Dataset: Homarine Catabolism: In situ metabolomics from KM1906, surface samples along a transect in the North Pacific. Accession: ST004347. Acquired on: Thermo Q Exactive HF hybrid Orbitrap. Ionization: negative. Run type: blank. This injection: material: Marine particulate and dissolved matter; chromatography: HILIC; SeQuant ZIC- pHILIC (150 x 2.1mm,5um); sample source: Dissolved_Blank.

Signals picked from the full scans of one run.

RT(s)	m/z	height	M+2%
909	165.019	8.5e4	-
910	227.042	1.0e5	-
910	146.097	6.1e4	-
910	94.992	4.1e4	-
911	259.921	6.6e4	-
912	150.066	1.4e5	-
912	420.855	8.3e4	-
912	99.044	4.7e4	-
913	97.040	7.8e4	-
914	227.043	8.0e4	-
915	148.051	2.0e5	-
915	111.055	8.1e4	-
915	237.871	6.4e4	-
915	127.050	4.7e4	-
915	396.866	4.7e4	-
915	131.035	1.1e5	-
915	71.013	8.5e4	-
915	135.035	6.9e4	-
915	65.997	6.5e4	-
915	274.881	6.4e4	-
915	91.980	5.7e4	-
915	178.903	5.4e4	-
915	146.024	3.8e4	-
916	112.998	7.0e4	-
916	256.236	5.8e4	-
916	123.906	4.8e4	-
917	240.871	9.0e4	-
917	123.975	4.6e4	-
919	74.992	6.7e4	-
919	111.019	5.3e4	-
920	234.872	6.1e4	-
920	175.062	5.4e4	-
920	61.009	5.2e4	-
920	72.008	4.3e4	-
921	147.067	5.3e4	-
922	196.903	1.2e5	-
922	61.027	5.2e4	-
922	172.007	4.3e4	-
923	335.902	8.0e4	-
923	360.889	7.4e4	-
